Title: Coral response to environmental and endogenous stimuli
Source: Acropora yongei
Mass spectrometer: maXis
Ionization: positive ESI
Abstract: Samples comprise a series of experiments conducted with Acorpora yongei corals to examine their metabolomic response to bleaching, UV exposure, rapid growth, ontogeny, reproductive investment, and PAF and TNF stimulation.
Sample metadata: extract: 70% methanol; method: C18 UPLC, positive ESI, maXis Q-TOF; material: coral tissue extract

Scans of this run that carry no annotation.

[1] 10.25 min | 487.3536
m/z	abundance
119.0849	1058
140.9551	851
153.1004	788
158.9569	1079
162.9487	1224
216.9236	1327
226.9501	913
234.9250	1203
264.1240	1016
295.1458	1327
316.2430	1141
349.1840	892
353.1482	705
379.2044	913
405.3421	809
419.3529	5289
420.3510	2447
431.2838	913
431.3541	788
441.2895	705
484.0692	457
485.3560	10000

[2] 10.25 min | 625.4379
m/z	abundance
105.0683	1726
129.9870	1783
158.9656	1901
193.1193	1550
226.9500	1989
229.0807	1872
336.9169	1608
352.8902	1608
364.0394	1521
405.3276	1930
405.3781	1697
415.3602	1492
430.9243	1726
431.3500	1608
441.2226	1550
447.3698	2428
476.3544	1668
541.3958	2193
622.4379	2047
622.4956	2632
623.4028	1783
623.4692	10000

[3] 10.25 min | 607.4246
m/z	abundance
129.9877	2793
158.9646	2494
196.0676	1421
197.9784	2145
200.9517	10000
207.1379	1621
216.9206	1447
233.1257	2119
307.2582	1646
327.2304	1896
336.9255	1671
348.2881	1746
364.1609	1571
419.3405	1646
475.3732	1547
503.3708	1571
520.3586	1796
559.4650	1896
560.4841	3218
576.3939	1571
604.4648	1746
605.4611	3989

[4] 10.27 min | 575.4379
m/z	abundance
148.0961	1409
158.9601	1613
175.1073	1327
177.1261	1409
226.9511	2654
243.9460	1163
249.1879	1346
346.2424	1183
362.9309	1245
403.3152	1980
429.3336	1552
433.4061	1163
445.3646	1143
487.3977	2388
514.4277	1959
518.3578	1266
519.2961	1143
538.2877	1224
557.4669	1735
572.4221	2102
573.2631	1143
573.4446	10000

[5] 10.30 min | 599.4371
m/z	abundance
95.0850	1389
158.9613	1389
200.9538	3269
201.0931	1444
209.1276	1744
226.9521	10000
235.1294	1771
265.9578	1689
297.1869	1362
311.1531	1853
325.1204	1417
341.2117	1989
362.9159	1417
395.2721	1608
404.9854	1362
407.2153	1608
439.3265	1307
482.2624	2262
489.3466	1335
533.4606	1908
534.4546	1389
597.4498	6567

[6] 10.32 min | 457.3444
m/z	abundance
149.1329	7962
150.1334	8979
177.1367	6101
184.8932	5928
206.9269	7962
233.1176	4405
252.8817	6608
261.1450	10000
309.0727	8979
327.1705	5759
387.1884	7118
435.1462	9654
455.3331	7287

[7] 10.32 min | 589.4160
m/z	abundance
120.0538	1921
147.0790	2257
179.0995	2775
205.0788	2105
217.1238	2073
226.9483	2410
247.1264	1951
289.1819	2227
389.2966	2227
390.2962	2837
403.3154	10000
404.3147	2562
445.3323	4543
446.3302	4270
503.3690	4850
515.3700	1951
533.4332	2135
555.4493	2470
571.4255	5581
572.4417	2257
587.4308	5000
587.5433	3202

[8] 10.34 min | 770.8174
m/z	abundance
108.0839	1074
137.0923	1039
150.1298	986
158.9628	3115
177.0426	1039
226.9500	8906
243.9436	1039
294.9372	3838
323.1487	1003
362.9235	10000
362.9680	1039
430.9089	2888
441.2168	1057
447.3711	1109
473.3646	1180
484.3434	1091
499.3743	1356
515.9082	1057
542.9138	1390
550.4473	1003
632.4556	1144
701.5040	1267

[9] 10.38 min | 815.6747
m/z	abundance
200.9510	932
202.0956	373
226.9528	833
226.9822	366
270.9819	406
336.9218	1565
337.9430	399
338.9938	380
362.9259	419
390.9068	380
391.8832	346
404.9181	346
419.3490	10000
420.3483	2271
430.9061	373
472.9039	539
474.9507	380
572.1639	353
603.3785	380
661.5002	380
770.8140	359
793.6793	359

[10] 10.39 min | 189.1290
m/z	abundance
107.0684	795
115.0537	1027
119.0709	1260
121.0865	795
134.0958	10000
135.1003	407
144.0645	1163
145.0958	911
146.0951	988
148.1097	2249
149.1201	3276
150.0884	1085
150.1245	1240
160.1077	930
161.1115	1318
172.1150	737
174.1170	1337

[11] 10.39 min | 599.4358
m/z	abundance
135.0818	1892
158.9639	2808
159.1170	1834
200.9639	2207
223.1546	1834
226.9511	8339
243.9375	3008
251.1674	1662
265.2077	1519
363.2866	1490
375.2296	1777
403.3198	1977
425.1256	1834
444.3325	1548
485.3574	1777
497.3433	1461
498.3455	1604
531.4470	2263
563.3532	1461
583.4756	1490
597.4479	10000
597.6141	1577

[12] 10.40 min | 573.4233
m/z	abundance
111.0794	1535
185.0592	1583
189.0904	1343
217.1188	1296
226.9502	3719
230.1153	2302
260.9076	1319
265.9660	1319
271.1669	1368
301.8972	1391
315.1887	1727
395.0443	1511
403.3116	3310
404.3175	2158
433.3239	2542
445.3447	2374
450.3675	1368
457.1249	1343
457.3206	1727
473.4327	1632
570.4171	1655
571.4265	10000

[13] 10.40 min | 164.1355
m/z	abundance
91.0472	411
93.0593	883
98.9677	883
107.0846	320
119.0703	974
120.0809	1614
121.0846	1370
130.0498	457
133.0720	670
133.0881	807
134.0957	9102
135.1022	10000
136.1069	1416
145.0883	792
146.0920	548
147.0920	685
148.1111	1705
149.1157	2283
150.1295	685
151.1284	715

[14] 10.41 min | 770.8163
m/z	abundance
150.1246	1920
158.9614	2771
161.0125	924
164.1413	924
174.9380	978
182.1226	1305
189.0549	942
226.9489	10000
227.9662	1033
294.9336	6904
295.9343	1105
351.1778	1069
362.9250	6777
376.3358	924
404.3225	924
430.9109	6719
431.9024	1105
494.5643	1087
498.8890	1920
563.4273	1014
566.9059	996
587.4270	1014

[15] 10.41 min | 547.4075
m/z	abundance
105.0330	4779
121.0643	4634
162.0547	4705
179.1020	5662
191.1026	7132
192.1045	6252
193.1187	8308
207.1281	4705
235.0914	5145
405.3330	7059
418.3320	4560
431.3288	4926
459.3345	4926
461.4368	5145
471.3781	4560
473.3560	8603
474.3454	6104
477.3914	6985
501.3945	9779
502.3914	5735
529.4151	10000
544.4484	4705

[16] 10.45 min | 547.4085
m/z	abundance
105.0301	1488
163.0710	2866
177.0887	1627
191.1000	1614
222.1518	1390
277.2036	1307
289.1651	1418
291.2217	1279
319.2570	1475
405.3326	1864
431.3524	1934
445.3656	1641
473.3569	10000
474.3633	1960
475.3595	1877
487.3707	4937
488.3730	2184
489.3749	1390
501.3873	5078
502.3860	2100
529.4163	2378
531.4261	1877

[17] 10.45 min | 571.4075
m/z	abundance
122.1044	2821
129.9862	2475
137.0896	2673
140.1143	2673
158.9629	2771
163.0747	2475
165.0912	2623
174.1281	2673
200.9537	3020
226.9495	2970
228.9519	3366
363.2970	2573
401.3267	2623
404.3099	2721
405.2915	2525
433.3120	2871
471.4039	2970
485.3612	4010
500.3678	2920
504.4577	2771
513.3920	3316
569.4142	10000

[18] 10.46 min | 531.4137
m/z	abundance
91.0510	4239
95.0845	5280
137.1012	3199
141.0913	3680
158.9598	7440
167.1097	4880
200.9565	3838
226.9498	8558
227.1855	3440
227.9631	3440
259.0784	4079
311.1161	3600
374.2538	4319
399.2840	3199
411.2388	3520
448.3719	3600
489.3701	4239
491.3047	3119
513.3199	4639
529.2914	3838
529.4084	10000
529.5616	3680

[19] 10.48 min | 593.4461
m/z	abundance
151.0691	3491
195.1002	3933
205.1178	3052
223.1276	8169
252.8701	3186
263.2323	4338
319.2604	8101
376.3273	5220
431.3400	4644
445.3495	4678
459.3397	7490
461.3492	3186
462.3521	3118
475.3689	4814
477.3478	8101
478.3543	5288
487.3798	3594
492.3782	3254
505.3838	3628
559.4664	10000
560.4680	6338
591.4412	6406

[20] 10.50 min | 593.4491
m/z	abundance
195.0685	2380
223.1291	10000
224.1346	2827
226.9532	4673
319.2569	3394
363.2977	3096
376.3250	2947
405.3361	2827
431.3447	5000
445.3576	4077
447.3488	2649
459.3548	3691
460.3549	4019
477.3518	5596
478.3631	5596
487.4190	2411
489.3918	3364
503.3797	3481
541.4514	2322
559.4724	4731
560.4625	4077
591.4548	4941

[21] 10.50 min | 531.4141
m/z	abundance
139.0759	4428
143.0706	3356
158.9672	9068
200.9500	3501
203.0197	3356
226.9469	3143
227.1929	3428
240.9634	3713
298.9153	4070
307.1884	3643
309.2078	4070
337.0301	3501
362.9212	3713
391.3056	3213
463.3783	3643
465.2695	3286
490.2849	3501
517.3893	3071
528.4312	3428
528.4774	3428
529.4294	10000
529.5054	3286

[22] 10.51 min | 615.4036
m/z	abundance
123.0041	2118
194.1329	2118
227.9615	2118
291.2269	2744
427.3334	2500
434.0076	2361
459.3419	3369
461.3547	2847
461.8330	2118
473.3594	3333
497.3627	2084
514.3833	2361
530.4328	2084
547.4267	10000
548.4332	3264
549.4318	2153
555.4860	2952
569.4081	4236
571.4283	3682
572.4487	2500
599.4691	2361
613.4442	2708

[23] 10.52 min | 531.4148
m/z	abundance
119.0848	4272
131.0874	4660
145.1035	4660
150.1230	5728
158.9619	6215
193.1220	5435
200.9477	5827
225.1098	4953
226.9481	9707
275.1626	6215
275.2023	5728
329.2530	6021
397.1933	4272
430.9076	4078
433.3526	4757
463.3566	3982
474.9998	5047
488.4224	5534
512.5341	4953
528.4157	4175
529.2853	4175
529.4319	10000

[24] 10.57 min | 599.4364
m/z	abundance
158.9654	4938
193.1198	2361
226.1509	2404
226.9523	9275
227.9592	3736
228.9548	2447
235.1301	2447
264.9307	3390
283.2643	3048
305.2368	2576
360.2191	2404
362.9299	2705
381.3011	3090
515.3963	2963
529.4626	2490
531.4363	6781
533.4579	5753
533.8158	2834
559.4617	3607
596.4507	3219
597.4436	10000
597.6080	3219

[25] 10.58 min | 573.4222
m/z	abundance
149.0209	3075
151.0759	1987
177.0861	2275
189.0894	3109
205.1195	2660
207.1366	5865
216.9212	1858
298.9814	1955
319.1491	2147
325.2183	1891
361.3142	2147
393.3171	1891
431.3538	3556
445.3677	2500
457.3763	2979
461.3570	5351
471.3822	2852
473.3849	1955
485.3649	4005
514.4389	2051
557.4496	2500
571.4368	10000

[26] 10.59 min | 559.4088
m/z	abundance
107.9683	1198
140.9595	1390
158.9629	2534
163.1389	1635
200.9481	1662
206.1248	1390
216.9247	1907
218.9193	2479
221.1201	1362
226.9504	2969
234.9337	1443
236.9911	1307
288.1439	1280
298.9078	1280
319.2329	1471
336.9308	1907
361.3136	1907
372.2292	1335
422.8928	1416
435.3844	1226
443.3353	1307
557.4513	10000

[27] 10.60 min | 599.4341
m/z	abundance
139.1132	1408
154.0743	1214
158.9642	1384
187.1096	1335
201.9545	1214
218.9209	1456
226.9507	10000
233.1435	1481
243.9534	1286
362.9193	1433
419.3519	1214
430.8987	1652
430.9689	1748
530.4206	1991
531.4327	2452
532.4525	1869
533.4533	1724
537.4150	1311
553.4686	1359
561.4709	1214
566.3196	1238
597.4470	4832

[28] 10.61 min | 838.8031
m/z	abundance
158.9679	2639
158.9894	1171
211.0370	997
226.8838	1031
226.9509	5576
294.9366	2010
331.0717	944
344.9197	1049
362.9252	7114
362.9765	1136
363.9120	1154
406.3439	1119
430.8123	1031
430.9139	10000
433.3650	1783
469.9297	1084
498.8976	2185
566.8649	1066
566.8967	1573
570.3292	944
657.4489	979
736.8633	1084

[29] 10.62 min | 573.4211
m/z	abundance
99.0474	1887
129.9855	3411
161.1043	1920
191.1137	2053
193.0914	1854
206.1221	2450
243.9473	3245
279.1516	2119
289.1708	1920
319.2617	2683
374.3173	2583
431.3533	2981
445.3597	2483
446.3553	1953
457.3503	3875
461.3693	3113
471.3918	2881
485.3564	4072
499.3713	5498
500.3801	2517
503.3166	1987
571.4310	10000

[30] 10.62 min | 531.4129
m/z	abundance
107.9663	1662
120.9839	1776
156.9533	1346
158.9662	4439
163.0679	1432
190.9266	1633
200.9519	1518
221.1559	1604
222.0862	1547
226.9507	4756
294.9369	1833
329.2564	1662
394.2081	1662
405.3256	1317
419.0752	1404
419.3412	1575
454.8026	1346
501.3852	1604
528.5435	1404
529.4252	10000
529.5185	1804
529.8538	1346

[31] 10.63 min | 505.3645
m/z	abundance
107.9683	7933
124.0480	7933
175.1205	5979
192.0144	5290
202.8975	4483
216.9145	6782
237.1139	5979
243.9473	5059
269.0792	4254
294.1308	3105
302.1753	4714
333.1717	5059
335.1909	2990
371.1513	5748
447.2792	3563
458.3363	4483
475.3293	5290
487.2748	4946
502.3593	7013
503.2363	4139
503.3309	4828
503.4155	10000

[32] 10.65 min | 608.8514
m/z	abundance
181.0804	1975
200.9500	4470
200.9859	1383
202.9913	1284
226.9468	3853
227.9585	1309
265.9660	1729
292.2296	1555
336.9296	10000
361.3112	1309
404.9125	3801
419.3422	1506
430.9042	1581
433.3154	1309
437.3557	1357
449.3582	1654
472.9116	3606
492.3934	1357
514.9294	1333
605.5215	2791
606.4738	2148
606.5058	1876

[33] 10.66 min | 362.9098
m/z	abundance
90.9777	2296
113.1002	2530
158.9620	10000
226.9476	3970
230.0500	1829
230.0750	2141
232.0535	1556
235.1286	2218
297.0796	1479
344.2318	2218
360.6664	817
361.1390	2569

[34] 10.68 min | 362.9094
m/z	abundance
90.9801	969
109.0821	684
158.9635	10000
161.1604	884
193.0230	1909
209.1252	513
226.9563	1767
230.0583	1254
240.0518	1283
264.2023	1368
303.1978	1283
361.2433	855
361.3303	940
361.3719	1111

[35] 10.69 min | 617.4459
m/z	abundance
104.9972	3914
129.9837	3726
131.0855	3666
151.0759	4223
158.9648	6337
247.1291	6834
263.1843	4038
389.3041	4162
405.3338	6274
417.3304	3726
419.3390	5032
431.3509	5529
445.3621	3975
458.3848	3914
462.3475	3790
515.4186	3790
529.4098	3850
544.5180	3726
557.4180	5465
601.4775	6210
614.4512	3975
615.4568	10000

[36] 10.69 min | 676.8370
m/z	abundance
129.9873	2028
158.9637	2200
200.9505	4158
201.0400	2234
226.9495	10000
237.0350	2028
253.1377	2234
265.9651	3540
266.0072	1924
268.9414	3196
294.9345	1924
333.1910	2096
336.9296	7114
362.9361	2268
404.9232	1821
443.3215	2234
447.3523	1890
469.2240	1753
545.5495	2062
557.4156	3677
596.4310	1753
605.5109	2510

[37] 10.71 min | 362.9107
m/z	abundance
90.9769	3007
151.1102	3314
158.9653	10000
184.1685	2454
196.9749	3007
214.0408	2762
217.1969	2393
226.9492	2700
227.0047	1044
230.0569	2945
237.1057	3375
240.0604	4480
359.1019	1534
360.2003	2700
361.2246	2025

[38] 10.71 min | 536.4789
m/z	abundance
94.0654	1155
105.0697	691
107.0835	681
129.9851	994
135.1081	713
136.1093	670
175.9518	616
197.9670	648
203.8293	605
227.9575	626
245.2238	1199
249.1815	659
250.2476	1350
262.2528	10000
263.2565	1685
275.1999	616
280.2662	2505
319.2737	691
469.1855	745
533.4526	994
533.7009	605
534.4561	1620

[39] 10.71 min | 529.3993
m/z	abundance
129.9851	5000
143.0853	3584
158.9642	4904
197.9817	4339
200.9555	5000
201.0910	5375
215.1136	5283
215.1428	5470
218.9220	5283
226.9562	8486
227.9923	5283
249.1042	4717
273.1700	5944
289.1056	4526
305.1800	4056
419.3458	3773
435.3409	4809
488.8200	4151
501.4185	5849
513.4149	4904
526.4385	4243
527.4070	10000

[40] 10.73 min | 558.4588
m/z	abundance
105.0663	3387
145.1035	2951
158.9648	3660
169.1209	3496
200.9527	3771
216.9222	10000
226.9530	4697
227.9580	2951
240.9542	3771
243.2146	3715
273.2284	3331
318.2103	2895
366.8928	2951
366.9195	2895
425.2666	2895
490.3891	4424
491.4137	3059
515.4284	4480
544.4471	3331
555.4338	3223
556.4449	3715
556.8765	3443

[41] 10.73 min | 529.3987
m/z	abundance
120.9884	2858
158.9626	2693
174.1240	1868
200.9520	5387
226.9493	10000
240.9016	1978
249.1443	2088
271.1631	2528
294.9441	2528
309.1449	2143
320.2478	2693
366.9119	3132
393.3092	3572
405.2540	1868
426.1125	2418
459.4001	3627
462.4192	2363
485.2435	2253
507.7337	2143
512.4713	2748
526.2954	2748
527.2820	2583

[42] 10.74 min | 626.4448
m/z	abundance
109.0631	1865
187.1100	2122
200.9514	3730
216.9211	3376
219.0185	1639
226.9506	5308
230.9218	1832
301.1974	2058
311.2901	1672
331.2175	2444
366.9119	2122
422.8813	1704
557.4564	2058
558.4894	10000
559.4866	5562
560.4916	2347
561.4991	2122
590.4792	1832
606.4889	1832
623.4443	2991
624.4605	1801
624.6313	1736

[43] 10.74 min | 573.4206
m/z	abundance
123.0792	3657
147.0736	3486
174.9391	3486
207.1322	3887
243.9352	4800
263.2386	3887
306.2588	5942
333.2747	3943
375.3150	5200
431.3528	6685
433.2948	3486
433.3423	3828
445.3707	3542
459.3824	4629
475.3729	10000
487.3794	7085
503.3842	4229
503.4283	3772
505.4231	5142
513.4256	5200
527.4323	3657
571.4193	4570

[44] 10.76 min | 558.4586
m/z	abundance
117.0720	2697
123.1121	2303
139.1069	2795
157.1237	2500
158.9664	3187
200.9556	2795
207.1645	2303
216.9249	10000
221.2221	2745
226.9517	4950
245.1436	2550
279.2195	2500
287.1229	2843
289.1701	3040
294.9439	3873
305.2533	2697
357.1363	2892
429.3492	3187
459.3765	2843
489.4014	5147
556.2518	2353
556.4388	4757

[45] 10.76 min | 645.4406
m/z	abundance
207.1238	1622
226.9548	2847
247.1013	1782
247.1282	2446
265.1837	1702
329.2364	1862
445.3642	2048
475.3690	4097
501.4011	1755
501.4456	1835
517.3958	2367
519.3669	2979
560.4419	1968
560.4854	2101
575.4672	2207
577.4888	10000
579.4955	3113
581.4993	1782
599.4615	3086
600.4645	2207
601.4843	2207
643.4905	3696

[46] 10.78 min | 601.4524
m/z	abundance
145.0632	1909
158.9665	3978
159.0854	1779
170.9588	2007
200.9576	3009
226.9503	10000
229.1417	1779
235.1760	1747
243.9391	1909
341.2239	2393
353.0894	1844
362.9250	2168
431.3457	1779
461.3660	4076
469.3796	2264
481.8228	1812
531.4482	2264
533.4576	3978
555.4632	1779
598.4638	1747
599.4688	8733
599.5362	1779

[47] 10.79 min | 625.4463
m/z	abundance
158.9616	2239
200.9511	2313
210.1166	1467
216.9250	2313
217.9308	1343
218.9162	1268
226.9518	10000
249.1074	1666
269.1555	1592
340.3569	1268
352.9174	1393
391.3187	2512
404.9097	1443
433.3625	1542
456.9461	1666
557.4557	3184
558.4634	1592
559.4772	2090
622.8520	1617
623.3784	2015
623.4141	1294
623.4680	2339

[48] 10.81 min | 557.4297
m/z	abundance
125.0943	5947
140.1152	7591
148.9306	5697
150.1304	7086
167.1031	5697
172.1182	6202
197.9700	6075
200.9493	5314
216.9247	10000
218.9169	6202
226.9506	8101
273.1857	8607
289.2131	7591
333.7500	7846
401.0224	9873
403.3173	8224
417.2119	6835
447.3447	6708
456.8682	5820
511.4132	6325
555.3584	8862
555.4439	9363

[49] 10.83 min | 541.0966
m/z	abundance
123.0837	1589
129.9826	2021
149.0960	2120
158.9640	3377
173.1251	2086
174.1399	1457
197.9254	1723
197.9772	1424
200.9535	10000
201.9637	1556
218.9599	1424
265.9611	1755
270.3152	1325
270.9668	1258
302.0550	1358
362.9318	1391
382.9266	1954
402.0357	1556
466.8511	1755
467.2554	1325
479.3262	1556
538.4553	1424

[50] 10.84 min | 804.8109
m/z	abundance
216.9318	2175
226.9525	10000
310.9219	1655
362.9262	4968
367.1068	2240
422.8818	1624
430.9193	2661
431.9045	1786
498.8972	3118
499.9035	1915
514.8940	2078
529.4373	1851
530.8532	2856
537.9078	1655
540.9011	2142
566.8994	2954
582.9566	1721
601.4780	1753
692.8492	1688
702.8876	1655
770.8463	2467
801.6025	1884

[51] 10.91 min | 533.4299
m/z	abundance
107.0776	3026
121.0635	2408
150.1409	2716
158.9672	2839
171.1206	3643
182.0818	2161
200.9476	2284
226.9504	9076
227.9598	4073
228.9555	2161
252.1989	2531
263.1302	3889
284.2876	3395
289.2248	3088
362.9334	2531
405.3248	2408
419.3428	5000
467.1843	2716
530.3638	2902
530.4270	2902
530.4630	2531
531.4402	10000

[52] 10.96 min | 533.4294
m/z	abundance
125.1014	3263
158.9663	5244
176.9353	2675
200.9530	3530
221.1035	2889
221.9715	2407
226.9536	10000
230.9256	2300
245.8638	2407
254.0887	2407
329.0592	2460
335.1486	3049
336.9289	2515
362.1292	2996
378.3109	3423
405.3344	2300
406.3176	2353
419.3598	3103
420.3466	2834
445.3639	2300
463.1913	2622
531.4371	9092

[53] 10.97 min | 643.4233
m/z	abundance
158.9630	1285
177.1252	987
191.1102	909
284.2657	896
419.3511	1338
444.3337	896
446.4296	909
447.3551	935
456.3543	1428
473.3566	1741
483.3861	1273
502.3951	922
557.4522	1545
575.4659	10000
576.4686	3455
577.4711	3442
578.4833	1208
579.4380	1117
581.4486	1065
598.4525	1169
599.4826	909
641.4724	1428

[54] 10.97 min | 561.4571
m/z	abundance
117.0693	1439
129.9824	1722
139.1080	1439
197.0748	1362
221.1175	1362
226.9488	1594
277.1801	1594
359.0780	1234
359.1157	1414
372.2795	1697
376.9404	1362
385.1724	1157
404.3807	1157
432.3464	1131
489.3067	1388
493.3785	1594
515.4626	1980
516.4387	2751
520.5262	1465
558.4545	2417
559.3970	2057
559.4675	10000

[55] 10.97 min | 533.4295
m/z	abundance
90.9869	2357
108.9521	2236
123.9439	1626
158.9608	2439
197.1167	2154
226.9508	10000
227.9524	1870
230.9277	2275
255.1611	2316
263.0866	1707
287.0879	1870
293.2084	2113
318.0646	1666
405.3270	2113
419.3463	3821
462.4017	2195
513.3724	2154
531.3301	2154
531.3777	2032
531.4406	6464
531.5357	1950
531.7331	1829

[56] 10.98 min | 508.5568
m/z	abundance
111.1198	5454
129.9846	3818
200.9491	3909
217.2518	2364
226.9430	6273
236.9792	2910
242.2842	10000
270.3183	4452
299.9137	3181
307.0208	4272
307.1394	5272
324.9229	3001
331.0827	4092
371.1821	4092
387.2884	4546
421.2374	3364
432.3712	4000
433.3360	3818
441.2975	4452
446.3413	3455
505.4175	4452
506.4438	3727

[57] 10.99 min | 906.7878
m/z	abundance
158.9593	2693
216.9601	1174
219.9486	1032
226.9497	8301
242.9305	1032
266.9435	1073
294.9318	1559
336.9254	1012
357.1661	1235
362.9221	3542
363.9167	1113
430.9095	10000
494.5606	1133
498.8948	3845
499.9081	1032
500.8951	992
566.8882	4495
576.4780	1194
635.8937	1620
704.8279	1356
728.7938	1174
842.3835	1113

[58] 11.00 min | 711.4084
m/z	abundance
177.1188	1464
198.1141	1486
200.9450	1619
212.9772	1375
226.9466	4192
243.9324	1375
275.1959	1396
290.2136	1396
306.2538	1663
373.9724	1309
431.3509	1530
445.3802	1219
473.3677	1353
488.3663	1263
545.3536	1309
557.4573	1619
559.4483	1552
572.4664	1420
573.4784	1241
575.4595	10000
576.4628	2549
577.4783	4524

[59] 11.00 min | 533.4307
m/z	abundance
123.9386	3132
133.0948	2968
150.1219	2253
153.1239	2583
158.9612	7363
163.0745	3242
205.1220	2474
226.9484	10000
230.9292	2033
249.1048	2913
249.1456	2583
275.1839	2308
293.2014	3571
362.9105	2803
419.3556	3076
434.8963	2199
497.8412	2253
517.2995	2638
527.9044	2253
531.3433	2803
531.4389	5605
531.5597	3792

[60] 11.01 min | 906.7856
m/z	abundance
158.9740	1161
211.0683	1240
216.9199	1437
226.9501	5356
227.9548	1318
251.0823	1063
284.9029	1181
294.9324	1398
362.9247	3997
430.9121	10000
457.3304	1024
464.8989	1043
498.8979	4351
499.8985	1102
500.8986	1142
559.4713	1043
566.8904	5747
575.4506	1398
598.4431	1043
632.5359	1102
634.8627	2421
702.8700	2126
